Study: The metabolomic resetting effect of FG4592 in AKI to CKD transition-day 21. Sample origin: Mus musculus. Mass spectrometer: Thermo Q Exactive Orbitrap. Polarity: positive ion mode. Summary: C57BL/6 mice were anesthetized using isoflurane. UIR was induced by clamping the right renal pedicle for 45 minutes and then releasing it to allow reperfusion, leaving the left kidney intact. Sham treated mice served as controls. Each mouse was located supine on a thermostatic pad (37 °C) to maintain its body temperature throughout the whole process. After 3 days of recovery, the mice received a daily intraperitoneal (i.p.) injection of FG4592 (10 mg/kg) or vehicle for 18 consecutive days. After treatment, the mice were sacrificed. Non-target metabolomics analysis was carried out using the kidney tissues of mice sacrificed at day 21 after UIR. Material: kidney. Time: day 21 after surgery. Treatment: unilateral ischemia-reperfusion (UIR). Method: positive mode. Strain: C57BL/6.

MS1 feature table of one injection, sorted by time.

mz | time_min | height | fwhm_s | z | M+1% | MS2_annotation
100.1 | 0.56 | 3.4e7 | 5 | - | - |
130.0 | 0.56 | 7.5e6 | 5 | 1 | 6 |
100.1 | 0.58 | 3.2e7 | 4 | 1 | 5 |
279.2 | 0.58 | 1.6e7 | 9 | - | - |
104.1 | 0.58 | 7.5e6 | 13 | 1 | 5 |
155.0 | 0.58 | 6.2e6 | 9 | - | - |
170.0 | 0.58 | 4.7e6 | 8 | 1 | 6 |
159.0 | 0.58 | 4.6e6 | 46 | 1 | 8 |
113.0 | 0.58 | 4.2e6 | 34 | - | - |
115.0 | 0.58 | 4.0e6 | 10 | - | - |
200.0 | 0.58 | 3.8e6 | 10 | - | - |
172.0 | 0.58 | 3.4e6 | 8 | 1 | 19 |
149.0 | 0.60 | 2.0e7 | 4 | 1 | 2 |
145.0 | 0.60 | 8.5e6 | 7 | 1 | 13 | C6H9O4+
279.2 | 0.63 | 1.9e7 | 4 | - | - |
130.1 | 0.63 | 6.4e6 | 6 | 1 | 7 |
129.1 | 0.63 | 3.3e6 | 11 | - | - |
149.0 | 0.65 | 2.3e7 | 5 | 1 | 2 |
145.0 | 0.65 | 9.9e6 | 21 | 1 | 11 | C6H9O4+
118.1 | 0.65 | 4.7e6 | 7 | - | - |
100.1 | 0.67 | 3.8e7 | 7 | 1 | 4 |
127.0 | 0.70 | 8.1e6 | 8 | 1 | 6 |
130.0 | 0.70 | 6.9e6 | 11 | - | - |
149.0 | 0.72 | 2.3e7 | 7 | - | - |
100.1 | 0.74 | 3.7e7 | 7 | - | - |
279.2 | 0.74 | 2.3e7 | 6 | - | - |
130.1 | 0.74 | 6.7e6 | 6 | - | - |
149.0 | 0.79 | 2.5e7 | 4 | 1 | 9 |
100.1 | 0.82 | 4.1e7 | 12 | 1 | 6 |
127.0 | 0.82 | 6.8e6 | 10 | - | - |
130.1 | 0.86 | 6.3e6 | 6 | - | - |
149.0 | 0.91 | 2.6e7 | 6 | - | - |
279.2 | 0.91 | 2.5e7 | 12 | 1 | 18 |
130.0 | 0.91 | 6.0e6 | 7 | - | - |
118.1 | 0.91 | 5.0e6 | 16 | - | - |
324.2 | 0.91 | 4.5e6 | 39 | - | - | C18H30NO4+
149.0 | 0.96 | 2.5e7 | 9 | - | - |
127.0 | 0.96 | 5.1e6 | 23 | - | - |
145.0 | 0.96 | 4.7e6 | 15 | 1 | 14 | C6H9O4+
130.0 | 1.01 | 6.1e6 | 10 | - | - |
118.1 | 1.01 | 4.6e6 | 6 | - | - |
100.1 | 1.04 | 3.6e7 | 13 | - | - |
279.2 | 1.06 | 2.4e7 | 22 | - | - |
149.0 | 1.08 | 2.5e7 | 21 | - | - |
114.0 | 1.10 | 3.6e6 | 46 | - | - |
128.0 | 1.15 | 2.2e7 | 4 | 1 | 3 |
146.0 | 1.15 | 4.8e6 | 8 | 1 | 3 |
90.5 | 1.15 | 4.6e6 | 7 | - | - |
151.0 | 1.17 | 7.6e7 | 5 | 1 | 0 |
128.0 | 1.17 | 6.8e7 | 4 | 1 | 1 |
110.0 | 1.17 | 1.8e7 | 5 | 1 | 5 |
126.0 | 1.17 | 1.5e7 | 7 | 1 | 9 |
169.0 | 1.17 | 9.5e6 | 6 | 1 | 4 |
167.0 | 1.17 | 9.2e6 | 5 | 1 | 4 |
129.0 | 1.17 | 8.8e6 | 5 | - | - |
152.0 | 1.17 | 8.4e6 | 8 | 1 | 8 |
141.1 | 1.17 | 5.6e6 | 5 | 1 | 13 |
111.0 | 1.17 | 4.3e6 | 6 | 1 | 4 |
145.1 | 1.17 | 3.1e6 | 6 | 1 | 19 |
100.1 | 1.19 | 3.7e7 | 12 | 1 | 0 |
123.0 | 1.19 | 1.8e7 | 6 | 1 | 3 |
110.0 | 1.19 | 1.7e7 | 5 | 1 | 5 |
94.0 | 1.19 | 1.5e7 | 5 | 1 | 1 |
146.0 | 1.19 | 1.3e7 | 4 | 1 | 2 |
126.0 | 1.19 | 1.3e7 | 5 | 1 | 10 |
82.5 | 1.19 | 1.1e7 | 5 | - | - |
144.0 | 1.19 | 1.1e7 | 5 | 1 | 2 |
100.0 | 1.19 | 1.1e7 | 5 | 1 | 2 |
99.5 | 1.19 | 7.7e6 | 5 | - | - |
129.0 | 1.19 | 7.6e6 | 5 | - | - |
105.0 | 1.19 | 5.1e6 | 5 | 1 | 13 |
118.0 | 1.19 | 3.8e6 | 5 | - | - |
111.0 | 1.19 | 3.4e6 | 5 | 1 | 5 |
152.0 | 1.19 | 3.2e6 | 5 | - | - |
265.0 | 1.19 | 3.1e6 | 4 | - | - |
167.0 | 1.21 | 5.0e6 | 6 | 1 | 2 |
127.1 | 1.21 | 3.3e6 | 8 | 1 | 15 |
128.0 | 1.23 | 1.0e7 | 4 | 1 | 12 |
151.0 | 1.23 | 9.8e6 | 4 | 1 | 11 |
130.1 | 1.23 | 4.1e6 | 5 | - | - |
145.0 | 1.23 | 3.4e6 | 10 | - | - |
131.1 | 1.26 | 5.7e6 | 7 | - | - |
325.2 | 1.26 | 4.4e6 | 4 | 1 | 12 |
129.1 | 1.26 | 3.7e6 | 4 | 1 | 15 |
84.1 | 1.26 | 3.2e6 | 5 | 1 | 5 |
102.1 | 1.26 | 3.1e6 | 11 | 1 | 6 | C5H12NO+
133.1 | 1.28 | 3.2e7 | 4 | - | - |
116.1 | 1.28 | 2.0e7 | 4 | 1 | 5 |
148.1 | 1.28 | 1.1e7 | 4 | - | - |
163.1 | 1.28 | 3.9e6 | 6 | - | - | C6H15N2O3+
156.1 | 1.30 | 1.8e7 | 4 | 1 | 5 | C6H10N3O2+
301.1 | 1.30 | 1.4e7 | 7 | 1 | 17 |
191.1 | 1.30 | 9.8e6 | 5 | - | - |
169.1 | 1.30 | 9.7e6 | 5 | 1 | 7 |
243.0 | 1.30 | 9.6e6 | 9 | 1 | 7 |
207.1 | 1.30 | 9.3e6 | 8 | - | - |
122.9 | 1.30 | 8.7e6 | 7 | 1 | 11 |
122.1 | 1.30 | 3.7e6 | 8 | - | - |
258.9 | 1.33 | 1.9e7 | 5 | 1 | 3 |
317.1 | 1.33 | 1.8e7 | 5 | 1 | 12 |
